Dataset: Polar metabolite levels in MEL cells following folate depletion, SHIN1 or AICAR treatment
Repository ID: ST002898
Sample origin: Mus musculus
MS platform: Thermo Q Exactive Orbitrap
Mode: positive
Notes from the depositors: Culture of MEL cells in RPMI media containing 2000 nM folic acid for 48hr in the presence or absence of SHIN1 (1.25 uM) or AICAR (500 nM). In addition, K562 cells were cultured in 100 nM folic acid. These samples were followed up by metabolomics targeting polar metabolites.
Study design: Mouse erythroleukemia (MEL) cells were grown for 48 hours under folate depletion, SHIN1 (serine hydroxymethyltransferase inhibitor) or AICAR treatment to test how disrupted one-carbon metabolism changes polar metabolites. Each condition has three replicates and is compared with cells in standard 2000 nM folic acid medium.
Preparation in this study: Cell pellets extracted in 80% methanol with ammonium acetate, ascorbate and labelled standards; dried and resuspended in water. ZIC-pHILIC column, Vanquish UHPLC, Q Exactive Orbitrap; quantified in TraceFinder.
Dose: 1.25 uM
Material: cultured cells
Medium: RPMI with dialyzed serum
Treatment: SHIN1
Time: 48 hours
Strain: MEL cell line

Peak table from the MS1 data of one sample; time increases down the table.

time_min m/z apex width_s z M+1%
2.03 87.044 9.0e5 7 - -
2.03 196.061 8.2e5 14 - -
2.03 648.381 8.1e5 10 - -
2.03 531.330 7.7e5 15 1 40
2.03 259.021 7.6e5 9 - -
2.03 790.622 7.1e5 56 - -
2.03 454.293 6.0e5 17 1 17
2.03 214.180 5.5e5 12 - -
2.03 329.316 5.0e5 10 - -
2.03 438.298 5.0e5 14 - -
2.03 256.045 4.8e5 7 - -
2.03 302.305 4.8e5 9 - -
2.03 272.186 4.6e5 7 - -
2.03 112.039 4.6e5 9 - -
2.03 575.356 4.3e5 7 - -
2.03 264.071 4.3e5 7 - -
2.03 79.841 4.0e5 10 - -
2.03 729.591 4.0e5 14 - -
2.03 261.072 3.9e5 6 - -
2.03 270.206 3.3e5 6 - -
2.03 515.335 3.2e5 4 - -
2.03 423.275 3.1e5 12 - -
2.03 263.095 2.8e5 4 - -
2.03 500.304 2.6e5 7 - -
2.03 466.294 2.3e5 12 - -
2.03 464.284 2.1e5 12 - -
2.06 186.076 1.7e6 9 - -
2.06 230.212 1.3e6 10 - -
2.06 564.359 1.2e6 10 - -
2.06 356.280 9.4e5 13 - -
2.06 482.325 7.6e5 16 - -
2.06 604.355 7.5e5 10 - -
2.06 330.337 6.8e5 20 - -
2.06 692.406 6.0e5 7 - -
2.06 324.228 5.2e5 13 - -
2.06 324.092 3.5e5 9 - -
2.06 253.155 3.5e5 9 - -
2.06 365.301 3.5e5 7 - -
2.06 253.082 3.3e5 4 - -
2.06 171.029 3.2e5 6 - -
2.06 272.222 2.6e5 9 - -
2.06 468.344 2.3e5 12 - -
2.06 520.337 1.7e6 16 - -
2.06 463.185 6.1e5 11 - -
2.06 324.165 3.2e5 9 - -
2.08 128.034 2.0e6 9 - -
2.08 160.043 1.7e6 9 - -
2.08 217.082 1.6e6 9 - -
2.08 220.133 1.0e6 10 - -
2.08 337.155 7.5e5 11 - -
2.08 176.071 5.5e5 7 - -
2.08 284.170 4.5e5 6 - -
2.08 123.080 4.2e5 9 - -
2.08 749.583 3.2e5 6 - -
2.08 290.160 3.1e5 4 - -
2.08 357.088 2.7e5 4 - -
2.08 267.061 2.6e5 6 - -
2.08 271.129 2.6e5 4 - -
2.08 444.281 2.3e5 10 - -
2.08 278.160 2.3e5 4 - -
2.08 423.777 2.2e5 3 - -
2.08 355.165 3.1e5 10 - -
2.10 216.050 1.6e6 10 - -
2.10 560.328 6.8e5 10 - -
2.10 216.196 6.4e5 9 - -
2.10 203.055 5.8e5 10 - -
2.10 269.077 4.6e5 12 - -
2.10 254.065 4.6e5 7 - -
2.10 722.597 4.1e5 12 - -
2.10 402.103 4.0e5 12 - -
2.10 452.277 3.5e5 13 - -
2.10 253.046 2.8e5 3 - -
2.10 322.077 2.7e5 4 - -
2.10 402.233 2.7e5 6 - -
2.10 296.098 2.5e5 6 - -
2.10 305.038 2.2e5 4 - -
2.10 465.259 2.2e5 12 - -
2.11 518.321 4.9e5 20 - -
2.11 357.181 2.9e5 7 - -
2.11 453.136 2.4e5 9 - -
2.11 442.120 2.4e5 9 - -
2.13 269.186 1.8e6 8 1 14
2.13 300.290 1.6e6 17 1 17
2.13 116.034 1.3e6 7 - -
2.13 495.328 9.7e5 14 - -
2.13 181.170 9.0e5 13 - -
2.13 452.121 8.3e5 16 - -
2.13 487.303 8.1e5 16 1 39
2.13 371.327 7.9e5 13 - -
2.13 443.277 7.5e5 13 - -
2.13 268.103 6.9e5 13 - -
2.13 516.302 6.6e5 9 1 40
2.13 212.067 5.0e5 6 - -
2.13 343.114 4.9e5 12 - -
2.13 237.170 4.8e5 6 - -
2.13 521.341 4.7e5 16 - -
2.13 263.113 4.7e5 6 - -
2.13 388.087 4.4e5 9 - -
2.13 436.109 4.3e5 9 1 13
2.13 512.335 4.3e5 12 - -
